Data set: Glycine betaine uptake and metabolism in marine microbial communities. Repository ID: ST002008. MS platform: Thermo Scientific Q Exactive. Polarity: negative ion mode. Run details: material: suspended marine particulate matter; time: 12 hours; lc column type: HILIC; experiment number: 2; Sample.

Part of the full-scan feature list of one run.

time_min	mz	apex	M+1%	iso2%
11.33	228.9318	2.9e5	-	-
11.33	188.9389	2.2e5	-	-
11.33	95.9790	1.4e5	-	-
11.33	164.0346	9.6e4	-	-
11.35	122.9665	2.3e5	-	-
11.35	247.9122	1.5e5	-	-
11.35	117.0182	1.3e5	-	-
11.35	129.0911	9.6e4	-	-
11.37	61.0014	6.4e5	-	-
11.37	60.9574	2.1e5	-	-
11.37	65.0133	1.9e5	-	-
11.37	177.0407	1.4e5	-	-
11.37	249.9704	1.4e5	-	-
11.37	243.0990	1.3e5	-	-
11.38	61.0269	3.5e5	-	-
11.38	115.0390	2.2e5	-	-
11.40	112.9982	1.5e5	-	-
11.40	141.0006	1.3e5	-	-
11.41	155.0584	6.4e5	-	-
11.41	154.0614	3.1e5	-	-
11.41	171.1383	1.5e5	-	-
11.41	61.0098	1.3e5	-	-
11.41	190.9181	1.3e5	-	-
11.41	147.0290	1.1e5	-	-
11.43	148.9610	3.0e5	-	-
11.43	294.9037	1.2e5	-	-
11.43	129.0547	1.2e5	-	-
11.43	96.0079	8.1e4	-	-
11.44	116.9334	1.4e5	-	-
11.46	61.0359	3.1e5	-	-
11.48	188.9539	1.7e5	-	-
11.48	75.9934	1.4e5	-	-
11.49	272.9246	1.1e5	-	-
11.51	180.9574	4.7e5	-	-
11.51	61.0274	2.9e5	-	-
11.51	132.9834	2.5e5	-	-
11.51	122.0348	2.1e5	-	-
11.51	293.1760	1.3e5	-	-
11.51	172.0623	1.3e5	-	-
11.51	93.0083	1.3e5	-	-
11.54	61.0170	3.2e5	-	-
11.54	162.9593	3.1e5	-	-
11.55	91.0290	5.4e5	-	-
11.55	92.0242	4.2e5	-	-
11.55	148.0508	3.5e5	-	-
11.55	262.9077	3.0e5	-	-
11.55	111.0553	2.5e5	-	-
11.55	95.0239	2.5e5	-	-
11.55	110.0348	2.0e5	-	-
11.55	107.0239	1.8e5	-	-
11.55	172.9762	1.7e5	-	-
11.55	121.0397	1.6e5	-	-
11.55	129.0911	1.1e5	-	-
11.57	140.9646	3.7e5	-	-
11.57	81.0446	2.9e5	-	-
11.57	138.0663	1.5e5	-	-
11.57	312.9019	1.4e5	-	-
11.57	162.0665	1.4e5	-	-
11.58	156.9423	5.4e5	-	-
11.58	267.0724	4.5e5	-	-
11.58	280.9057	2.9e5	-	-
11.58	227.9156	1.6e5	-	-
11.58	144.0558	9.6e4	-	-
11.60	304.9206	1.1e5	-	-
11.60	182.9549	9.0e4	-	-
11.62	256.9112	1.9e5	-	-
11.62	244.9036	1.8e5	-	-
11.62	99.0189	1.1e5	-	-
11.62	236.9149	9.7e4	-	-
11.63	256.8906	1.9e5	-	-
11.65	318.0963	2.0e5	-	-
11.65	214.9334	1.9e5	-	-
11.65	95.9790	1.5e5	-	-
11.65	328.8794	1.2e5	-	-
11.65	253.9028	1.0e5	-	-
11.66	171.0057	1.6e5	-	-
11.68	61.0052	3.7e5	-	-
11.68	60.9667	3.0e5	-	-
11.68	198.0784	1.4e5	-	-
11.68	346.8772	1.3e5	-	-
11.68	78.9177	1.1e5	-	-
11.68	129.0546	8.7e4	-	-
11.70	246.9299	2.9e5	-	-
11.70	125.8990	1.9e5	-	-
11.70	238.9486	1.8e5	-	-
11.70	247.9121	1.4e5	-	-
11.71	145.0610	4.9e5	-	-
11.71	138.0187	1.0e5	-	-
11.71	96.0080	8.2e4	-	-
11.73	227.9548	1.7e5	-	-
11.73	75.9934	1.5e5	-	-
11.73	167.0431	1.0e5	-	-
11.73	141.0005	9.9e4	-	-
11.74	138.0312	1.4e5	-	-
11.76	85.0283	1.4e5	-	-
11.76	280.1039	8.9e4	-	-
11.78	129.0911	1.2e5	-	-
11.79	237.1245	1.5e5	-	-
11.82	136.0506	5.8e5	-	-
11.82	92.0242	5.5e5	-	-
